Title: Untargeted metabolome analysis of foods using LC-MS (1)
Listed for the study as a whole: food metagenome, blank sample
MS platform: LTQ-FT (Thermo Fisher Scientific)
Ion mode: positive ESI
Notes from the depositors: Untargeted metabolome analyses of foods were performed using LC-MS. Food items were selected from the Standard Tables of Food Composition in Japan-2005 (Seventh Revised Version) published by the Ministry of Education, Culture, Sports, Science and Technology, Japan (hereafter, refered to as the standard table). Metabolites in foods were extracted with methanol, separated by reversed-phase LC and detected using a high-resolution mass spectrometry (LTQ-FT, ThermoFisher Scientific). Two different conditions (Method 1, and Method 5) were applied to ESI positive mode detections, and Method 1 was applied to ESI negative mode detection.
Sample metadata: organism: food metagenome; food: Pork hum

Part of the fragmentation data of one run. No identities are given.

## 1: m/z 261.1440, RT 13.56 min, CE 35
147.9073 999
243.0370 293
85.9958 90
215.1535 46
129.9749 35
226.0039 34
244.2362 22

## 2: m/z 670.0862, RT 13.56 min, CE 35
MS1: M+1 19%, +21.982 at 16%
571.1097 999
324.0393 793
501.1236 737
652.2001 640
517.9589 584
572.1243 552
420.2862 484
519.1628 425
651.3073 425
500.1046 371
325.0198 357
345.9781 283
661.4969 187
483.0077 160
584.1143 152
402.1982 130
632.9406 127
421.2483 121
403.3373 113
658.1281 105
655.0787 98
634.7954 80

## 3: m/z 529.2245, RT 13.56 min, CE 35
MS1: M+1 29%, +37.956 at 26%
367.2138 999
261.1754 598
269.0594 471
347.1277 216
500.4466 112
511.1702 107
382.9901 106
368.3267 101
490.9567 100
400.1064 73
519.9625 70
453.4548 69
471.1750 62
480.2905 58
205.1452 51
392.6703 50
422.2924 50
505.3809 44
519.3329 43
457.8977 43
496.3940 42
485.5640 42

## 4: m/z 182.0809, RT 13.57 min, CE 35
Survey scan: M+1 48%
165.0089 999
135.9689 166

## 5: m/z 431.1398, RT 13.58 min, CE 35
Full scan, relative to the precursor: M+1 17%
137.0013 999
413.1522 387
395.1862 208
402.4002 154
397.4784 128
398.9983 113
423.0384 95
382.2507 93
361.8369 73
369.3431 72
414.4657 71
408.0720 70
294.2049 60
377.3460 59
396.3313 59
276.0249 54
316.1395 52
415.0789 51
384.4431 46
242.2177 43
301.2841 41
299.1354 40

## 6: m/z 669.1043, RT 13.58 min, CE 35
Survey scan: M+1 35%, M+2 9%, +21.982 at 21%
652.1443 999
571.0922 890
519.0872 788
501.0385 756
518.0422 751
324.0130 686
325.0510 471
499.9426 358
572.2224 344
651.1431 239
307.1237 238
345.8989 227
420.2270 198
421.1577 191
658.5113 111
403.0882 104
645.6124 102
596.6465 95
402.0314 87
624.9628 82
404.0809 80
661.4619 76

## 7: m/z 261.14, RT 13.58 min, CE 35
147.9226 999
243.1422 282
85.9754 76
215.1248 45
129.9908 38
226.1351 22

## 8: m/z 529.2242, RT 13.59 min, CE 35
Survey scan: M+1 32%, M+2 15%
367.1846 999
261.2109 481
269.0015 404
347.1232 334
511.3084 152
453.9777 84
368.1377 81
468.3887 60
414.1423 57
260.2703 55
444.3524 49
520.4136 48
512.3856 45
499.9396 42
457.1652 35
500.8326 35
522.8018 34
490.8113 32
205.0947 31
486.2831 30
470.8741 30
492.0847 29

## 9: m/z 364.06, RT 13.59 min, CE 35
151.9790 999
215.0040 103
354.9808 64
187.2035 38
343.9751 34
345.2200 21

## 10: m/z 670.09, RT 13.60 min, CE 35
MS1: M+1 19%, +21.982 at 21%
501.0563 999
652.1008 997
519.0240 739
518.0835 583
571.1617 519
571.9761 492
324.0323 483
325.0479 441
583.7261 440
421.1810 399
651.3399 265
403.0275 259
306.9296 237
483.0805 235
660.6047 235
634.4000 232
647.7355 223
621.3997 216
500.1826 207
626.0029 205
598.7518 196
611.5978 185

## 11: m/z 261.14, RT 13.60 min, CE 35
148.0128 999
243.0765 366
85.9820 111
215.1853 59
129.9967 58
225.9939 41

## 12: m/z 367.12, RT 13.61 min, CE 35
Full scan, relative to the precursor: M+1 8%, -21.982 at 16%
205.0795 999
349.3494 36

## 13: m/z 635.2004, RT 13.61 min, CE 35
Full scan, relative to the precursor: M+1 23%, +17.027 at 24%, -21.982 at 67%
367.2086 999
617.0836 68
620.1711 66
612.5124 62
507.8315 33
497.3701 28
605.2465 23
506.2341 22
459.0557 21
609.9069 21
554.4806 21

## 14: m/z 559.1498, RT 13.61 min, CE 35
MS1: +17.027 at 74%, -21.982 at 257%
291.1503 999
540.8979 44
547.7222 37
507.1765 28
396.9678 28
542.2997 26
549.4199 24
158.9727 23
550.3085 23
546.8333 22
511.5228 22
525.6595 21
523.2350 21

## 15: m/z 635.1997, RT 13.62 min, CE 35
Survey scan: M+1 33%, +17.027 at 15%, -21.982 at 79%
367.1346 999
586.8083 45
617.3781 41
616.6467 37
610.7778 33
549.0580 32
485.2839 24
568.5992 24
627.2056 23
419.8262 22
506.6725 22
459.0374 20

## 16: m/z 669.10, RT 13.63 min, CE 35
571.1573 999
323.9209 933
517.9826 680
420.2451 550
652.3154 334
500.0547 315
651.3140 286
650.5108 198
583.3271 167
622.3660 135
630.2938 133
306.1244 132
646.7908 125
609.9670 124
325.0668 119
409.2445 117
597.0272 115
594.3509 108
659.1136 108
346.0701 101
572.9135 101
621.5141 75

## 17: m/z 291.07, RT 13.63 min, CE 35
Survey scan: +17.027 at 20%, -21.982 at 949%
158.9090 999
273.1449 24

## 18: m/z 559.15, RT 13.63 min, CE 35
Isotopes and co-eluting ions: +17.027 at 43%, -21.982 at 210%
291.1546 999
541.5476 66
520.9412 42
552.7557 42
464.7352 30
531.4695 30
388.7932 29
549.4752 29
515.5119 26
500.8130 25
159.0422 23
404.7244 21

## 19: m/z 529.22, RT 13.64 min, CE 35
367.2559 999
347.1777 417
261.1581 295
269.0550 242
516.4852 69
512.2817 68
368.1608 66
517.0898 57
453.4838 53
494.2624 43
461.3414 43
502.1693 39
298.1086 39
278.1740 39
329.2815 35
393.0604 35
407.2015 33
490.8602 28
204.9967 27
493.1824 25
511.1686 24
317.8292 20

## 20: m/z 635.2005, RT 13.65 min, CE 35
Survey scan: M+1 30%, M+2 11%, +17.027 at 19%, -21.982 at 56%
367.1772 999
617.3663 65
568.6219 52
616.1011 43
597.5618 32
626.0847 28
623.4085 27
544.9561 22

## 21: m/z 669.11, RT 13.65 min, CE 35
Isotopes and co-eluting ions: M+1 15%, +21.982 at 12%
571.1418 999
324.0307 785
518.0622 601
651.1876 512
420.1750 394
500.0406 337
570.4105 131
650.5856 129
634.1429 125
404.1017 121
633.1962 99
657.3384 97
652.0464 96
583.8475 75
639.4899 71
583.1198 69
540.3879 65
649.2164 65
306.1793 64
555.1873 60
624.3855 57
659.4829 52

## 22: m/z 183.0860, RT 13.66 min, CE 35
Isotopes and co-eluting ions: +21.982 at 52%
164.8980 999
146.8347 464
165.9101 159
129.0184 109
141.9043 40
136.9716 20

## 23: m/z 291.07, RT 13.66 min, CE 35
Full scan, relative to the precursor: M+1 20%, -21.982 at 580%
159.0054 999
273.1180 44

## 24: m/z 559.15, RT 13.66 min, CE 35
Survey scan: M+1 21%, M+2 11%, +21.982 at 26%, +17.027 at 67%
291.0777 999
550.2524 66
541.5187 35
371.0969 32
522.1530 30
386.8230 30
506.4841 25
543.5405 21
524.4282 20
540.1429 20

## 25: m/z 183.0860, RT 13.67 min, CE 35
164.9034 999
146.8991 475
165.9703 156
128.9009 92
141.8965 23
137.0517 22

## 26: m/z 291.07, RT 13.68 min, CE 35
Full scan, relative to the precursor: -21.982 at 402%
158.9368 999
273.1911 24

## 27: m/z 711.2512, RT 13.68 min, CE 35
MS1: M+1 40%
367.2443 999
702.9603 304
545.7092 279
673.3143 273
546.3895 212
693.3858 164
678.4357 164
680.3869 147
436.3958 130
548.6280 124
661.5267 112
530.9533 111
648.7632 110
645.2606 92
374.3562 91
450.1974 85
363.2559 82
676.6412 82
618.5167 80
674.6870 77
688.3240 77
694.3386 73

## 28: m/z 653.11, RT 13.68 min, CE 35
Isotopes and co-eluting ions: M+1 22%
555.3007 999
542.1702 330
635.0995 182
324.0728 148
306.2591 91
539.7597 85
640.0632 82
643.9495 68
634.4526 68
635.9073 63
624.6562 55
640.7781 49
518.2919 48
491.4415 48
616.0859 41
521.0281 40
490.4244 39
501.1066 36
330.1321 36
572.3367 30
611.5898 30
591.4577 29

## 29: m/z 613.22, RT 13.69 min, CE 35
569.1016 999
604.4363 933
269.0783 807
595.4501 662
538.2676 588
355.1776 497
569.8764 483
483.9536 478
585.6614 445
603.3193 432
593.1211 364
498.4709 349
583.7287 333
461.2212 325
594.4675 287
559.8025 287
369.3027 270
532.2354 262
598.1132 251
444.4045 238
462.3308 232
575.9005 224

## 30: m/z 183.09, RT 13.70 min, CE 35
164.8874 999
146.8956 491
166.0230 133
128.9635 126
141.8299 23

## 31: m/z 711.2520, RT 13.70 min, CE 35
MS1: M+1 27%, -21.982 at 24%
367.2660 999
545.9458 563
693.2992 282
698.6755 250
619.5443 180
364.0992 172
613.2980 165
689.1483 163
499.5211 159
621.6063 149
642.4843 142
696.2603 131
656.1129 130
552.4109 122
702.8721 122
667.8127 120
611.8654 107
701.5198 96
363.1429 94
387.0219 92
675.2097 90
540.7000 87

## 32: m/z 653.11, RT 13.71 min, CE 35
555.2114 999
542.2057 296
635.4205 152
324.0387 129
634.7512 100
420.1793 70
643.4389 68
306.0213 62
518.1833 54
330.1096 46
519.4822 43
567.9092 40
444.1754 40
614.2466 36
541.5981 32
500.0331 32
427.1028 31
631.5897 30
638.4218 30
554.1794 29
644.0943 28
524.4041 27

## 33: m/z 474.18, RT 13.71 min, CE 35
344.9843 999
182.9284 697
456.2329 680
344.3716 405
396.3383 392
292.1563 382
464.3807 290
385.3100 234
282.2468 210
437.5281 199
424.9309 189
284.0441 185
441.5129 175
289.2724 173
453.2797 170
405.3479 156
342.3090 141
398.9589 138
297.9614 129
246.1337 116
403.3788 115
431.0659 113

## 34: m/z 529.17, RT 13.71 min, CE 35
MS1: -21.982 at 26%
367.2103 999
347.1382 305
368.3286 107
510.9118 75
205.1075 59
261.2281 48
268.9474 40
484.5933 38
520.3513 38
485.5353 34
512.2587 32
348.1190 32
483.8046 27
480.5436 24
517.2618 22
457.1346 20

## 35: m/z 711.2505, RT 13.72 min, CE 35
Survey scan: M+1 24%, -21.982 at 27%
367.2780 999
546.6093 487
697.8697 193
702.4114 186
545.6983 180
629.8630 115
624.1000 114
613.1450 109
575.1754 109
560.3808 103
539.9081 102
600.5398 101
497.3573 100
660.0737 94
499.3353 87
649.8795 74
566.6553 71
595.1481 70
350.3812 64
692.3693 62
569.9794 54
573.1464 52

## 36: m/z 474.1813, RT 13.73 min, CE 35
345.1014 999
183.0476 740
344.3877 620
465.3313 564
456.2248 268
342.0696 266
375.9847 163
449.1231 149
441.1927 138
383.9431 127
292.0155 115
358.2268 113
428.0243 106
442.2392 104
291.1551 103
455.2955 100
438.2498 99
431.0143 89
386.6915 81
407.1421 72
298.1262 70
416.0603 69

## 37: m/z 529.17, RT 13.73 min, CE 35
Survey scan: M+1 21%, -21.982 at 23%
367.1667 999
347.1945 351
205.1019 70
269.0455 64
368.2460 61
519.9608 45
511.2256 43
453.6524 40
480.3580 34
492.5605 29
261.2617 21
185.1687 20

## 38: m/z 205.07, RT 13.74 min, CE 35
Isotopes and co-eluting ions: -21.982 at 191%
145.9835 999
145.0166 845
85.0165 799
186.9376 481
85.9295 356
118.0480 261
187.9453 191
86.9902 81
71.9365 72
133.9568 61
141.0342 57
159.1228 46
127.8849 38
75.8815 20

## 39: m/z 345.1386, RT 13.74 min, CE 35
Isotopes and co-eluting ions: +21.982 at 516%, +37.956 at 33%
182.9416 999
213.1193 679
326.9840 640
296.8321 357
229.9804 326
329.2567 286
331.0973 241
227.8719 216
229.2713 214
336.4167 211
247.0110 208
274.1503 199
221.1822 180
232.0357 171
313.0929 162
315.2596 133
188.1669 115
287.3170 111
328.1288 109
170.9091 102
304.7686 99
200.8849 92

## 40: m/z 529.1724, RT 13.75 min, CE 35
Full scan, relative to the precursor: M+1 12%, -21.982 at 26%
367.2475 999
347.1971 397
368.2892 74
204.8916 47
511.0198 33
516.2947 32
400.2141 27
479.7148 25
261.0602 21
422.3194 20

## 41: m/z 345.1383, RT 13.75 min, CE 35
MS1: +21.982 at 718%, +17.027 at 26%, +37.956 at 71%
212.9892 999
327.0847 906
182.9991 812
230.1747 466
336.2494 240
229.2069 200
133.1072 166
164.9260 159
194.0754 155
232.0985 137
313.2368 109
291.2537 78
301.0349 68
218.8618 65
197.9777 63
287.2902 61
210.9501 58
205.2320 58
328.1869 55
246.9853 53
204.2415 53
271.1610 48

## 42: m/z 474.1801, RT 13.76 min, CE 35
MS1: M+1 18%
456.3482 999
345.0177 738
454.3170 411
385.3770 320
183.0144 294
441.4667 284
464.7317 264
292.0915 263
417.0644 253
438.1643 238
448.7174 218
407.2957 185
428.1504 183
461.3010 181
367.1743 172
429.0689 168
432.7336 167
466.2966 166
415.6596 151
280.2105 149
399.4309 140
372.2897 138

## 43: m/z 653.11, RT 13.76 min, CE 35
555.2523 999
542.1310 415
634.6245 167
635.3448 113
323.9861 100
420.3525 82
588.6545 75
330.2025 65
609.6434 60
523.9594 57
305.9810 51
630.6006 42
500.2755 38
488.0004 36
444.2047 35
612.6347 33
589.6989 32
617.5392 32
497.0176 31
501.3638 30
471.2097 29
318.3453 28

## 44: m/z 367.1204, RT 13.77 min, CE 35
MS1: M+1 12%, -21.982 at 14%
205.0275 999
206.0464 613
362.0124 67
350.3867 45
324.8102 34
355.6584 29
238.8688 28
332.1549 26
191.9081 24
302.8539 23
236.0506 21
359.8031 21

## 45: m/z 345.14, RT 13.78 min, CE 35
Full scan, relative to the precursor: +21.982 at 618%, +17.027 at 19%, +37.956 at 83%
213.0594 999
183.0382 910
335.8743 883
327.4017 719
229.9505 490
299.2186 406
185.1314 368
326.7172 334
229.0190 292
271.1350 213
287.1061 199
232.1491 194
133.0705 176
309.0623 165
313.0266 164
256.0387 155
169.9877 151
202.0726 144
146.8800 119
270.2931 112
310.3303 108
188.2344 83

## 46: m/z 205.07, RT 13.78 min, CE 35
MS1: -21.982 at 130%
146.0488 999
187.0331 713
145.0527 672
84.9874 515
188.0126 201
86.0002 101
87.0655 96
184.1100 54
159.1632 48
176.8579 39
195.9703 36
161.9730 31

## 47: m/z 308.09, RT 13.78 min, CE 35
178.9503 999
162.0067 209
232.9460 153
290.1635 115
272.3349 26
143.8990 22

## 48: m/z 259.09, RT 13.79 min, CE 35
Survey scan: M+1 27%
130.0140 999
241.0635 139

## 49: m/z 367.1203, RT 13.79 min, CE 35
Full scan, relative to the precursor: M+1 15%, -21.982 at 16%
204.9967 999
206.0838 276
350.0976 20

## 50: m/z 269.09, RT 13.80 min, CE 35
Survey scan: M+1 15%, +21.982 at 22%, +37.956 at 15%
136.9293 999
251.1304 943
181.9852 872
223.1383 669
156.1198 30

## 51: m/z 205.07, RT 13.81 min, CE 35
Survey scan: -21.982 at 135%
145.9897 999
187.1843 550
144.9437 490
85.8900 197
60.0416 179
118.0825 154
84.9341 135
174.1842 122
60.9592 97
104.0056 39
90.0808 32

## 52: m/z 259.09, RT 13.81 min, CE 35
130.0101 999
241.1000 163

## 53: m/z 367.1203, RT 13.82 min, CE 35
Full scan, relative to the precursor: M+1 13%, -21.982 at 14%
204.9888 999
206.0068 541
350.2318 169
239.1008 89
207.1462 67
251.2854 40
332.1014 36
356.1270 34
192.1209 28
349.3809 25
278.2624 23

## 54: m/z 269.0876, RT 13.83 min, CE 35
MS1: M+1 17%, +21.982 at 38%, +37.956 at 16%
136.9279 999
182.0655 866
251.1614 735
223.1256 654
247.0113 34
138.0910 21
240.8344 21

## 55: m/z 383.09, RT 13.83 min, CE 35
325.1642 999
365.2496 611
347.2080 255
293.1359 218
278.1392 161
333.9316 157
285.1169 145
345.8490 140
205.1803 117
267.0536 102
271.7771 91
374.3575 91
294.2153 88
136.9805 75
251.1810 73
321.3171 71
269.7300 71
337.2176 61
199.1223 60
227.0290 58
323.3797 54
250.0950 53

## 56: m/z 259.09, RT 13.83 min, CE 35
129.9337 999
241.1444 29

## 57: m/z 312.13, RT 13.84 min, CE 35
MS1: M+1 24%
183.0047 999
197.0186 308
213.1304 100
294.0474 84
164.8631 61
271.0195 38
195.9865 29
268.1023 24
213.9919 22

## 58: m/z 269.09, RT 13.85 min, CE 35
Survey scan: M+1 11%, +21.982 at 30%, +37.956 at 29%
182.0105 999
251.0566 906
136.9758 873
223.0655 675
156.0043 34
164.9377 23
252.1612 21

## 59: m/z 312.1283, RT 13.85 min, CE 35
182.9321 999
197.0114 373
213.0575 99
164.9810 93
294.1444 66
168.9908 42
270.9975 39
265.9973 26

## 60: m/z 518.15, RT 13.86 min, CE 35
367.2039 999
389.0269 57

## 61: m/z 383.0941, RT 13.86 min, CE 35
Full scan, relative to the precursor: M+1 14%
365.0726 999
324.8875 649
366.1754 318
190.1219 243
294.1189 215
336.6721 203
247.0334 169
232.0072 159
241.8860 157
373.3576 130
364.0885 115
229.1960 109
368.6520 109
136.8417 98
205.2307 95
319.3083 89
211.0892 89
293.0997 83
288.1201 82
266.9074 79
169.1169 77
284.1200 75

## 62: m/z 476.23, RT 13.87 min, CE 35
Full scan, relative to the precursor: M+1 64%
182.9699 999
345.0287 203
294.0516 126
344.3615 97
467.3761 78
164.8886 70
347.0028 63
458.2112 58
146.9705 56
249.1174 51
466.7330 45
459.2193 39
325.1165 36
312.8812 25
460.2354 22
309.0956 22
453.4492 21
198.9521 20

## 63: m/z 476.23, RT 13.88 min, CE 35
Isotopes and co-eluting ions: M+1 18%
182.9664 999
344.7363 313
165.0785 66
467.0555 57
444.4151 45
458.4367 43
146.9187 40
293.9841 33
325.1407 33
432.2395 28
347.0348 26
